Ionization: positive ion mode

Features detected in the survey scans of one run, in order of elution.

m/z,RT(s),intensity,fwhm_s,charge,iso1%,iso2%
647.119,22,7.6e3,2,-,-,-
270.238,22,4.1e3,2,-,-,-
638.218,22,3.4e3,2,-,-,-
449.081,23,3.2e4,2,1,13,-
641.107,23,2.6e4,3,1,17,6
298.055,23,1.8e4,2,-,-,-
814.290,23,1.0e4,2,1,25,-
825.154,23,9.5e3,2,-,-,-
479.051,23,6.5e3,4,-,-,-
310.115,23,6.4e3,2,-,-,-
620.246,23,6.2e3,1,-,-,-
100.075,23,5.5e3,3,-,-,-
138.055,23,5.2e3,3,-,-,-
487.033,23,5.2e3,2,-,-,-
809.175,23,4.9e3,2,-,-,-
625.128,23,4.5e3,3,-,-,-
830.196,23,4.3e3,2,-,-,-
841.121,23,4.2e3,1,-,-,-
299.244,23,3.8e3,2,-,-,-
97.028,23,3.4e3,3,-,-,-
777.039,23,3.3e3,3,-,-,-
257.233,23,2.8e4,3,1,13,-
264.121,23,1.9e4,1,-,-,-
102.091,23,1.1e4,1,-,-,-
244.082,23,6.4e3,2,-,-,-
169.133,23,6.3e3,2,-,-,-
808.253,23,6.1e3,2,-,-,-
705.463,23,6.0e3,1,-,-,-
782.302,23,5.0e3,1,-,-,-
524.154,23,4.5e3,2,-,-,-
605.179,23,4.0e3,1,-,-,-
579.106,23,3.9e3,3,-,-,-
228.981,23,3.9e3,2,-,-,-
867.245,23,2.7e4,2,-,-,-
851.272,23,2.6e4,2,1,25,-
353.095,23,2.2e4,7,-,-,-
803.161,23,1.6e4,2,1,21,-
230.097,23,1.4e4,1,-,-,-
343.211,23,1.0e4,2,-,-,-
362.018,23,9.9e3,2,-,-,-
345.216,23,9.1e3,2,-,-,-
276.123,23,6.2e3,2,-,-,-
308.093,23,5.6e3,3,-,-,-
329.193,23,4.9e3,2,-,-,-
506.094,23,4.2e3,4,-,-,-
369.251,23,3.8e3,3,1,32,-
386.244,23,3.6e3,2,-,-,-
869.247,23,3.6e3,1,-,-,-
247.044,24,3.0e4,3,1,7,-
136.062,24,3.0e4,2,-,-,-
484.122,24,2.5e4,1,1,15,-
499.121,24,2.5e4,2,1,16,-
112.050,24,2.2e4,2,-,-,-
188.129,24,1.3e4,1,1,22,-
324.060,24,1.2e4,2,-,-,-
327.071,24,1.2e4,2,-,-,-
125.071,24,1.2e4,2,-,-,-
176.127,24,1.1e4,2,-,-,-
238.165,24,1.1e4,1,-,-,-
139.087,24,9.8e3,1,-,-,-
330.061,24,8.6e3,2,-,-,-
346.041,24,8.3e3,2,-,-,-
361.189,24,8.2e3,3,-,-,-
314.088,24,8.2e3,3,-,-,-
334.118,24,8.0e3,2,-,-,-
272.173,24,7.8e3,2,-,-,-
277.103,24,7.6e3,2,-,-,-
161.135,24,7.2e3,2,-,-,-
522.082,24,6.8e3,1,-,-,-
228.081,24,6.6e3,1,-,-,-
316.106,24,6.5e3,2,-,-,-
461.274,24,5.2e3,1,-,-,-
537.078,24,5.0e3,2,-,-,-
542.371,24,4.7e3,1,-,-,-
187.110,24,4.7e3,1,-,-,-
363.190,24,4.4e3,1,-,-,-
360.225,24,4.4e3,1,-,-,-
434.125,24,4.2e3,2,2,42,-
373.220,24,3.8e3,1,-,-,-
192.160,24,2.4e4,2,1,8,-
234.134,24,1.7e4,2,-,-,-
515.151,24,1.1e4,2,2,48,-
263.018,24,1.1e4,3,-,-,-
596.178,24,9.2e3,2,2,56,-
390.082,24,8.6e3,2,-,-,-
361.185,24,7.6e3,3,-,-,-
314.084,24,6.2e3,3,-,-,-
677.204,24,5.6e3,2,-,-,-
174.148,24,4.7e3,1,-,-,-
172.133,24,4.0e3,1,-,-,-
204.380,24,1.4e4,1,-,-,-
353.596,24,5.4e3,9,2,26,-
275.936,24,5.3e3,4,-,-,-
405.211,24,5.3e3,2,-,-,-
145.049,25,1.1e4,2,-,-,-
217.071,25,5.8e3,3,-,-,-
272.068,25,1.7e4,9,-,-,-
316.997,25,8.5e3,7,-,-,-
207.986,25,3.7e3,10,-,-,-
203.053,25,2.4e4,4,-,-,-
